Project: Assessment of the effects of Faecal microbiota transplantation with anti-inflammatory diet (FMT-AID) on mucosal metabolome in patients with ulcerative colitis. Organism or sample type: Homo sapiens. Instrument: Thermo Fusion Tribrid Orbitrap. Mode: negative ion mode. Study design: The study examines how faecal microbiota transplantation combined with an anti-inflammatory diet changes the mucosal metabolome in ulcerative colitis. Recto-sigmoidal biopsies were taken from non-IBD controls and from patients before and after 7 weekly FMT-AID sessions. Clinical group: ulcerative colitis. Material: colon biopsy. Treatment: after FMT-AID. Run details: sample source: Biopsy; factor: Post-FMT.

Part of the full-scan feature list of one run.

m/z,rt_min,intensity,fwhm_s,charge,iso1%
199.0069,8.17,1.0e4,115,-,-
977.5327,8.20,1.6e5,5,1,52
211.0547,8.20,1.4e5,14,-,-
300.9991,8.20,1.3e5,9,1,17
203.1289,8.20,4.4e4,12,-,-
220.0980,8.20,4.1e4,9,-,-
154.9740,8.20,2.7e4,105,-,-
528.2677,8.20,2.5e4,7,-,-
299.0208,8.20,2.4e4,21,-,-
343.1274,8.20,2.2e4,7,-,-
361.1505,8.20,2.1e4,9,-,-
373.1406,8.20,1.8e4,7,-,-
317.1241,8.20,1.7e4,7,-,-
269.0457,8.20,1.7e4,7,-,-
184.0437,8.20,1.6e4,12,-,-
226.0543,8.20,1.2e4,9,-,-
569.3671,8.23,1.3e5,7,-,-
389.1244,8.23,4.6e4,12,-,-
206.0282,8.23,3.0e4,14,-,-
205.0718,8.23,2.0e4,107,-,-
261.0598,8.23,1.8e4,36,-,-
361.2233,8.23,1.8e4,14,-,-
420.1600,8.23,1.7e4,14,-,-
273.1247,8.23,1.2e4,7,-,-
397.1077,8.23,1.2e4,18,-,-
268.0829,8.23,1.1e4,21,-,-
180.0158,8.23,1.1e4,85,-,-
238.0722,8.26,1.0e5,32,-,-
220.0616,8.26,3.5e4,32,-,-
527.3198,8.26,2.2e4,7,-,-
183.0047,8.26,1.1e4,9,-,-
252.0879,8.29,1.0e5,25,1,14
323.0087,8.29,6.7e4,7,-,-
189.1132,8.29,5.7e4,14,-,-
149.0607,8.29,3.5e4,11,-,-
319.1300,8.29,3.1e4,9,-,-
121.0657,8.29,2.0e4,7,-,-
289.0389,8.29,1.6e4,7,-,-
390.2401,8.29,1.5e4,11,-,-
234.0774,8.29,1.5e4,32,-,-
267.1603,8.32,5.2e4,9,-,-
227.0925,8.32,5.1e4,9,-,-
329.0257,8.32,4.4e4,7,-,-
91.0131,8.32,3.9e4,28,-,-
359.1349,8.32,3.8e4,9,-,-
231.1239,8.32,3.3e4,11,-,-
376.1338,8.32,2.7e4,7,-,-
207.0299,8.32,2.5e4,20,-,-
390.9961,8.32,2.3e4,7,-,-
278.0283,8.32,2.2e4,7,-,-
375.1775,8.32,2.0e4,7,-,-
193.0558,8.32,2.0e4,9,-,-
150.0018,8.32,1.8e4,20,-,-
313.1295,8.32,1.6e4,7,-,-
615.3362,8.32,1.4e4,7,-,-
209.0671,8.32,1.3e4,12,-,-
429.0830,8.32,1.2e4,7,-,-
179.0714,8.32,1.1e4,16,-,-
222.1142,8.32,9.7e3,18,-,-
422.1757,8.35,7.5e4,9,-,-
515.2183,8.35,5.9e4,7,-,-
589.3036,8.35,5.7e4,7,-,-
197.0819,8.35,3.5e4,12,-,-
372.2141,8.35,2.0e4,9,-,-
222.0708,8.35,1.7e4,21,-,-
387.2392,8.35,1.5e4,7,-,-
93.0344,8.35,1.4e4,23,-,-
585.7547,8.35,1.4e4,12,-,-
354.2036,8.35,1.1e4,11,-,-
290.0647,8.38,8.3e4,27,-,-
337.1229,8.38,4.7e4,9,-,-
125.0970,8.38,4.1e4,7,-,-
271.0502,8.38,4.0e4,7,-,-
432.1811,8.38,4.0e4,7,-,-
400.1913,8.38,3.3e4,9,-,-
361.1657,8.38,3.3e4,7,-,-
307.0548,8.38,2.2e4,23,-,-
287.1502,8.38,2.2e4,11,-,-
317.1971,8.38,2.0e4,11,-,-
455.3240,8.38,1.8e4,7,-,-
249.0341,8.38,1.7e4,36,-,-
358.0523,8.38,1.4e4,25,-,-
153.0920,8.38,1.3e4,7,-,-
335.1615,8.38,1.2e4,7,-,-
275.1865,8.41,4.2e4,9,-,-
277.0672,8.41,3.6e4,7,-,-
173.5395,8.41,3.2e4,16,-,-
381.1921,8.41,3.2e4,14,-,-
232.1014,8.41,2.7e4,11,-,-
301.0832,8.41,2.3e4,25,-,-
237.1134,8.41,2.2e4,11,-,-
287.0232,8.41,2.2e4,11,-,-
322.0026,8.41,2.1e4,25,-,-
223.0744,8.41,1.3e4,16,-,-
191.0350,8.41,1.3e4,7,-,-
411.2024,8.41,1.2e4,14,-,-
243.1239,8.44,9.6e4,11,1,15
452.1499,8.44,6.9e4,9,1,21
232.5611,8.44,3.9e4,114,-,-
178.0873,8.44,3.5e4,27,-,-
